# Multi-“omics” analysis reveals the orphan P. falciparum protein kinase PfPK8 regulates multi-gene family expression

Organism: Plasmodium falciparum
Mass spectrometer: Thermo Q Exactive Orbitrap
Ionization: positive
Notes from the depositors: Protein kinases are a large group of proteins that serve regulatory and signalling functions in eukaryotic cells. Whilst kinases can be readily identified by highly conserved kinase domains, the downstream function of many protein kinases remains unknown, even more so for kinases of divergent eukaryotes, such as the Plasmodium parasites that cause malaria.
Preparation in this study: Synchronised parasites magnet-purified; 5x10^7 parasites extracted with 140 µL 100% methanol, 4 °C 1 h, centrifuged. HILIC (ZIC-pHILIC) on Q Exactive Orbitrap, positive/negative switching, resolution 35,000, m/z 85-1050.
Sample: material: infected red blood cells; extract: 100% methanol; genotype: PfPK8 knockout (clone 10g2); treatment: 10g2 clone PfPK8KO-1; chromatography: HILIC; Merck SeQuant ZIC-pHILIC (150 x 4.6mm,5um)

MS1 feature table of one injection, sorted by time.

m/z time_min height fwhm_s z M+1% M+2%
599.401 10.79 3.2e5 26 - - -
253.121 10.79 2.9e5 7 - - -
485.333 10.79 2.4e5 41 - - -
697.539 10.79 2.2e5 22 - - -
409.211 10.79 2.2e5 6 - - -
131.118 10.79 2.1e5 7 - - -
272.197 10.79 2.0e5 4 - - -
786.598 10.79 1.9e5 25 1 37 -
334.260 10.79 1.8e5 5 - - -
622.286 10.80 9.3e5 14 1 33 -
788.614 10.80 6.0e5 50 1 62 -
370.152 10.80 3.2e5 10 - - -
762.598 10.80 3.1e5 26 - - -
161.096 10.80 2.5e5 17 - - -
244.263 10.80 2.3e5 17 - - -
734.568 10.80 2.1e5 43 - - -
297.145 10.80 1.8e5 12 - - -
334.185 10.80 1.7e5 51 - - -
313.249 10.80 1.6e5 12 - - -
472.376 10.80 1.3e5 10 - - -
211.593 10.82 4.7e5 10 - - -
132.088 10.82 4.7e5 8 - - -
462.349 10.82 3.2e5 19 - - -
283.070 10.82 2.2e5 20 - - -
279.059 10.82 2.1e5 10 - - -
521.169 10.82 1.8e5 6 - - -
132.143 10.82 1.5e5 12 - - -
300.706 10.82 1.4e5 8 - - -
529.169 10.83 3.5e5 9 - - -
644.268 10.83 2.4e5 12 - - -
515.224 10.83 2.1e5 10 - - -
261.144 10.85 1.2e6 14 - - -
422.178 10.85 1.2e6 16 1 23 -
263.196 10.85 1.1e6 8 - - -
251.164 10.85 3.0e5 10 - - -
206.139 10.85 1.6e5 4 - - -
133.072 10.85 1.5e5 28 - - -
348.773 10.85 1.5e5 8 - - -
320.171 10.85 1.2e5 8 - - -
171.113 10.87 8.8e5 119 - - -
400.182 10.87 8.6e5 10 1 17 -
340.216 10.87 5.7e5 11 - - -
307.044 10.87 5.2e5 11 - - -
276.119 10.87 4.7e5 12 - - -
221.092 10.87 3.9e5 12 - - -
212.074 10.87 3.2e5 10 - - -
133.099 10.87 2.2e5 12 - - -
384.136 10.87 2.1e5 9 - - -
545.143 10.87 1.9e5 8 - - -
187.090 10.87 1.6e5 8 - - -
283.126 10.87 1.3e5 8 - - -
212.122 10.87 1.2e5 7 - - -
172.153 10.87 1.2e5 12 - - -
402.268 10.88 4.7e5 253 1 13 -
746.569 10.88 4.6e5 112 - - -
291.070 10.88 4.5e5 11 - - -
463.217 10.88 4.1e5 13 1 14 -
469.339 10.88 4.0e5 81 - - -
718.538 10.88 3.7e5 61 1 56 -
220.629 10.88 1.9e5 19 - - -
483.226 10.88 1.8e5 6 - - -
339.753 10.88 1.7e5 7 - - -
347.249 10.88 1.4e5 17 - - -
282.192 10.88 1.2e5 9 - - -
761.588 10.90 3.5e5 48 - - -
271.319 10.90 2.9e5 26 - - -
546.303 10.90 1.8e5 11 - - -
790.625 10.90 1.5e5 7 - - -
362.156 10.90 1.5e5 10 - - -
336.202 10.90 1.2e5 5 - - -
810.603 10.90 1.2e5 11 - - -
815.699 10.92 7.9e5 57 - - -
366.187 10.92 5.4e5 11 - - -
511.287 10.92 2.8e5 13 - - -
787.668 10.92 2.4e5 23 - - -
343.190 10.92 2.2e5 13 - - -
132.141 10.92 1.8e5 8 - - -
417.198 10.92 1.7e5 16 - - -
257.075 10.92 1.5e5 16 - - -
265.180 10.92 1.5e5 34 - - -
194.085 10.92 1.4e5 7 - - -
314.280 10.92 1.3e5 6 - - -
418.173 10.92 1.3e5 9 - - -
389.254 10.92 1.3e5 9 - - -
183.102 10.92 1.2e5 11 - - -
406.170 10.93 1.2e6 15 1 25 -
235.092 10.93 7.2e5 16 - - -
154.084 10.93 7.1e5 10 - - -
132.112 10.93 4.9e5 6 - - -
192.598 10.93 2.5e5 12 - - -
132.066 10.93 2.3e5 25 - - -
744.552 10.93 1.9e5 12 1 33 -
758.568 10.93 1.5e5 14 - - -
428.151 10.93 1.4e5 7 - - -
281.113 10.93 1.2e5 6 - - -
260.168 10.93 1.2e5 5 - - -
422.144 10.95 5.6e5 14 1 21 -
206.139 10.95 1.8e5 15 - - -
217.082 10.95 1.7e5 15 - - -
176.066 10.95 1.3e5 9 - - -
273.048 10.97 1.2e5 11 - - -
384.242 10.98 1.3e5 10 - - -
462.232 11.00 2.5e5 16 - - -
440.187 11.01 2.2e5 19 - - -
477.138 11.01 1.5e5 10 - - -
349.264 11.05 6.2e5 58 2 50 -
150.076 11.05 4.5e5 6 - - -
461.164 11.05 4.4e5 15 1 21 -
244.154 11.05 2.9e5 198 - - -
100.112 11.05 2.2e5 21 - - -
399.190 11.05 1.6e5 10 - - -
455.250 11.05 1.5e5 27 - - -
141.091 11.05 1.5e5 16 - - -
213.178 11.05 1.3e5 7 - - -
277.731 11.05 1.2e5 12 - - -
268.104 11.05 1.1e5 8 - - -
130.967 11.06 2.9e5 9 - - -
412.183 11.06 2.0e5 13 - - -
412.711 11.06 1.8e5 11 - - -
189.160 11.06 1.7e5 9 - - -
419.316 11.06 1.6e5 8 - - -
732.552 11.06 1.5e5 5 - - -
564.134 11.06 1.3e5 5 - - -
138.055 11.06 1.2e5 8 - - -
85.064 11.06 1.2e5 22 - - -
477.204 11.08 7.8e5 4 - - -
161.091 11.08 7.8e5 12 - - -
439.182 11.08 7.5e5 20 - - -
166.050 11.08 5.4e5 113 - - -
221.113 11.08 3.8e5 25 - - -
398.203 11.08 3.7e5 18 - - -
101.071 11.08 2.3e5 71 - - -
145.134 11.08 2.0e5 15 - - -
280.139 11.08 1.6e5 17 - - -
302.565 11.08 1.5e5 10 - - -
225.160 11.08 1.4e5 7 - - -
230.114 11.08 1.3e5 16 - - -
269.194 11.08 1.3e5 13 - - -
348.755 11.08 1.2e5 5 - - -
127.075 11.08 1.2e5 5 - - -
247.129 11.10 8.0e5 20 1 11 -
194.085 11.10 1.7e5 12 - - -
351.251 11.10 1.5e5 12 - - -
327.167 11.10 1.3e5 15 - - -
146.081 11.12 6.7e5 123 - - -
133.086 11.12 1.7e5 25 - - -
115.075 11.12 1.7e5 30 - - -
358.234 11.12 1.7e5 16 - - -
177.076 11.12 1.6e5 13 - - -
132.965 11.12 1.2e5 14 - - -
295.129 11.13 2.0e5 15 - - -
269.111 11.13 1.7e5 16 - - -
339.753 11.13 1.5e5 12 - - -
172.116 11.13 1.3e5 5 - - -
191.103 11.17 6.0e5 16 - - -
320.133 11.18 1.7e5 17 - - -
336.107 11.18 1.6e5 12 - - -
334.161 11.20 1.3e6 18 1 15 3
356.143 11.20 5.2e5 22 - - -
340.304 11.20 3.5e5 16 2 36 -
786.164 11.20 3.3e5 14 - - -
217.069 11.20 3.0e5 25 - - -
235.173 11.20 1.9e5 25 - - -
425.167 11.20 1.7e5 14 - - -
808.145 11.20 1.4e5 9 - - -
159.149 11.22 3.1e5 20 - - -
372.117 11.22 2.7e5 12 - - -
203.103 11.22 1.2e5 6 - - -
242.284 11.23 4.1e5 62 - - -
763.602 11.23 1.3e5 13 - - -
231.251 11.25 5.5e5 51 - - -
814.688 11.25 3.7e5 53 - - -
119.090 11.25 2.7e5 12 - - -
190.107 11.25 2.7e5 90 - - -
465.256 11.25 2.7e5 11 - - -
419.315 11.25 1.7e5 14 - - -
526.874 11.25 1.6e5 10 - - -
370.701 11.25 1.5e5 9 - - -
326.181 11.25 1.4e5 15 - - -
157.086 11.25 1.3e5 9 - - -
130.159 11.25 1.2e5 14 - - -
212.128 11.25 1.2e5 6 - - -
787.166 11.25 1.2e5 16 - - -
132.111 11.27 6.5e5 11 - - -
194.118 11.29 2.9e5 83 - - -
747.572 11.29 2.3e5 48 1 42 -
241.155 11.29 2.0e5 45 - - -
123.055 11.29 1.8e5 22 - - -
370.234 11.29 1.8e5 8 - - -
187.135 11.29 1.4e5 7 - - -
211.144 11.29 1.3e5 62 - - -
153.091 11.29 1.3e5 29 - - -
454.847 11.29 1.3e5 9 - - -
244.129 11.29 1.2e5 10 - - -
515.225 11.30 6.3e5 15 1 24 -
340.216 11.30 6.2e5 20 2 41 -
263.196 11.30 5.4e5 13 1 20 -
146.980 11.30 4.3e5 82 - - -
212.074 11.30 3.6e5 19 1 13 -
343.190 11.30 3.3e5 12 - - -
257.125 11.30 2.7e5 24 - - -
176.066 11.30 2.7e5 14 - - -
453.276 11.30 2.2e5 41 - - -
297.145 11.30 1.9e5 4 - - -
133.100 11.30 1.7e5 13 - - -
212.122 11.30 1.4e5 21 - - -
356.755 11.30 1.4e5 12 - - -
375.187 11.30 1.3e5 10 - - -
290.160 11.30 1.3e5 7 - - -
386.195 11.30 1.2e5 6 - - -
286.310 11.32 2.0e5 48 - - -
170.058 11.33 1.3e5 13 - - -
154.084 11.35 6.9e5 16 - - -
132.117 11.35 4.9e5 12 - - -
497.272 11.35 2.2e5 13 - - -
132.084 11.35 1.6e5 16 - - -
302.565 11.35 1.5e5 6 - - -
537.207 11.35 1.3e5 12 - - -
414.292 11.35 1.2e5 11 - - -
362.192 11.37 3.5e5 11 - - -
581.341 11.37 3.4e5 16 - - -
299.711 11.37 3.3e5 5 - - -
340.225 11.37 3.0e5 7 - - -
392.203 11.37 2.3e5 11 - - -
196.105 11.37 1.6e5 10 - - -
226.180 11.37 1.2e5 5 - - -
260.149 11.39 4.8e5 65 - - -
219.123 11.39 3.5e5 18 - - -
217.100 11.39 3.3e5 8 - - -
674.350 11.39 3.2e5 14 1 46 -
516.243 11.39 2.9e5 14 - - -
471.219 11.39 2.2e5 14 - - -
393.198 11.39 2.0e5 8 - - -
817.705 11.39 1.4e5 15 - - -
132.121 11.39 1.4e5 9 - - -
425.206 11.39 1.3e5 15 - - -
231.097 11.40 3.8e5 20 - - -
253.079 11.40 3.3e5 16 - - -
187.090 11.42 1.1e6 15 - - -
187.122 11.42 6.4e5 17 - - -
399.234 11.42 4.0e5 12 - - -
283.090 11.42 3.0e5 15 - - -
187.140 11.42 1.7e5 10 - - -
340.193 11.42 1.5e5 12 - - -
217.084 11.42 1.5e5 10 - - -
284.135 11.42 1.4e5 7 - - -
187.126 11.43 1.1e6 7 - - -
187.085 11.43 6.6e5 13 - - -
217.091 11.43 3.4e5 13 - - -
516.745 11.43 1.4e5 8 - - -
269.053 11.43 1.3e5 11 - - -
163.075 11.43 1.3e5 18 - - -
377.154 11.45 4.7e5 14 - - -
261.108 11.45 2.3e5 14 - - -
209.090 11.45 2.0e5 10 - - -
356.175 11.45 1.9e5 12 - - -
284.085 11.45 1.5e5 15 - - -
300.059 11.45 1.3e5 16 - - -
348.755 11.45 1.2e5 22 - - -
452.360 11.47 1.3e5 33 - - -
187.175 11.47 1.2e5 6 - - -
150.045 11.48 4.2e5 12 - - -
656.348 11.48 3.3e5 18 - - -
339.251 11.48 3.2e5 31 - - -
393.128 11.48 3.1e5 12 - - -
150.075 11.48 2.6e5 6 - - -
428.206 11.48 2.4e5 14 - - -
215.128 11.48 1.7e5 49 - - -
332.075 11.48 1.2e5 9 - - -
355.172 11.50 1.1e6 16 - - -
262.103 11.50 8.7e5 15 - - -
100.112 11.50 2.0e5 25 - - -
146.165 11.50 2.0e5 6 - - -
438.714 11.50 1.3e5 7 - - -
378.154 11.50 1.3e5 7 - - -
274.164 11.52 1.2e5 11 - - -
172.040 11.54 3.3e5 13 - - -
217.140 11.55 4.9e5 12 - - -
388.157 11.55 3.1e5 12 - - -
453.411 11.55 2.2e5 15 - - -
348.170 11.55 1.8e5 11 - - -
195.122 11.55 1.8e5 33 - - -
536.211 11.55 1.8e5 14 1 27 -
144.081 11.55 1.5e5 11 - - -
301.151 11.55 1.2e5 10 - - -
655.345 11.57 8.2e5 18 - - -
104.053 11.57 6.3e5 12 - - -
276.196 11.57 2.3e5 74 - - -
245.149 11.57 2.2e5 102 - - -
301.114 11.57 1.5e5 11 - - -
178.090 11.57 1.3e5 10 - - -
236.181 11.57 1.2e5 9 - - -
224.128 11.58 3.8e5 85 - - -
114.055 11.58 2.2e5 48 - - -
114.091 11.58 1.8e5 18 - - -
354.148 11.58 1.6e5 8 - - -
318.191 11.58 1.2e5 47 - - -
122.081 11.58 1.1e5 15 - - -
243.053 11.60 1.2e6 15 1 11 -
104.071 11.60 1.0e6 59 - - -
200.201 11.60 3.1e5 103 - - -
446.224 11.60 3.0e5 12 - - -
249.061 11.60 2.2e5 18 - - -
232.154 11.60 2.1e5 88 - - -
351.251 11.60 2.1e5 22 - - -
416.185 11.60 1.9e5 15 - - -
115.075 11.60 1.7e5 51 - - -
412.305 11.60 1.5e5 11 - - -
468.207 11.60 1.3e5 12 - - -
177.087 11.62 1.3e6 17 - - -
409.187 11.62 1.0e6 12 1 26 -
511.761 11.62 6.6e5 12 2 44 -
340.303 11.62 6.4e5 16 2 45 -
168.087 11.62 4.4e5 22 - - -
340.225 11.62 4.2e5 11 - - -
245.186 11.62 3.7e5 85 - - -
431.170 11.62 2.3e5 11 - - -
381.177 11.62 2.3e5 9 - - -
235.172 11.62 2.2e5 9 - - -
215.043 11.62 2.1e5 15 - - -
100.112 11.62 2.1e5 10 - - -
329.244 11.62 1.7e5 14 - - -
146.060 11.62 1.7e5 17 - - -
123.080 11.62 1.4e5 27 - - -
193.122 11.62 1.4e5 6 - - -
85.064 11.62 1.4e5 52 - - -
265.035 11.62 1.2e5 10 - - -
118.065 11.62 1.2e5 7 - - -
300.203 11.63 3.3e5 18 2 35 -
443.196 11.63 3.0e5 14 - - -
339.753 11.63 1.3e5 24 - - -
159.092 11.63 1.2e5 11 - - -
290.160 11.65 1.9e5 40 - - -
199.069 11.67 4.0e5 20 - - -
218.113 11.70 4.1e5 17 - - -
498.231 11.70 3.2e5 18 - - -
577.309 11.70 2.7e5 20 - - -
173.042 11.70 2.0e5 18 - - -
322.187 11.70 1.5e5 12 - - -
366.133 11.70 1.4e5 13 - - -
289.158 11.72 1.1e6 21 2 27 -
537.788 11.75 1.9e5 9 - - -
342.169 11.77 1.4e5 8 - - -
894.420 11.80 8.2e5 14 1 59 -
916.402 11.80 2.5e5 13 1 38 -
458.705 11.80 2.3e5 11 2 34 -
100.112 11.80 2.0e5 11 - - -
395.178 11.80 1.7e5 19 - - -
579.785 11.80 1.3e5 15 - - -
212.122 11.80 1.2e5 16 - - -
200.237 11.80 1.2e5 20 - - -
162.112 11.80 1.2e5 4 - - -
429.193 11.82 3.9e5 13 2 39 -
188.128 11.82 3.5e5 40 - - -
447.714 11.83 6.5e5 15 2 52 -
857.378 11.83 2.9e5 14 1 49 -
282.049 11.83 2.7e5 12 - - -
204.098 11.83 1.2e5 13 - - -
112.050 11.85 1.1e6 14 - - -
487.178 11.85 6.5e5 10 1 24 -
266.075 11.85 4.3e5 13 - - -
213.077 11.85 1.8e5 15 - - -
896.424 11.85 1.5e5 11 - - -
347.249 11.85 1.2e5 38 - - -
250.051 11.87 3.2e5 74 - - -
340.315 11.87 2.4e5 12 - - -
249.096 11.87 2.1e5 13 - - -
721.322 11.87 1.9e5 16 - - -
320.165 11.87 1.3e5 15 - - -
277.083 11.87 1.2e5 14 - - -
402.094 11.90 2.3e5 14 - - -
214.101 11.92 8.1e5 18 - - -
720.320 11.92 4.7e5 15 - - -
228.118 11.92 3.7e5 16 - - -
248.124 11.92 3.6e5 19 - - -
339.119 11.92 2.2e5 15 - - -
344.134 11.92 1.5e5 17 - - -
207.097 11.94 9.5e5 18 - - -
229.080 11.94 2.4e5 17 - - -
100.112 11.94 1.9e5 4 - - -
742.302 11.94 1.7e5 16 - - -
265.070 11.94 1.5e5 14 - - -
334.260 11.95 1.4e5 14 - - -
104.071 11.97 1.1e6 48 - - -
234.077 11.97 5.9e5 72 1 18 -
380.112 11.97 5.1e5 16 - - -
151.096 11.97 3.4e5 78 - - -
205.069 11.97 3.1e5 43 - - -
172.170 11.97 2.8e5 119 - - -
293.136 11.97 2.7e5 19 - - -
246.134 11.97 2.6e5 48 - - -
212.078 11.97 2.3e5 9 - - -
396.706 11.97 2.2e5 17 - - -
192.138 11.97 2.2e5 136 - - -
307.060 11.97 2.1e5 46 - - -
133.072 11.97 2.0e5 72 - - -
359.230 11.97 1.9e5 9 - - -
302.565 11.97 1.7e5 15 - - -
110.071 11.97 1.5e5 20 - - -
356.755 11.97 1.3e5 14 - - -
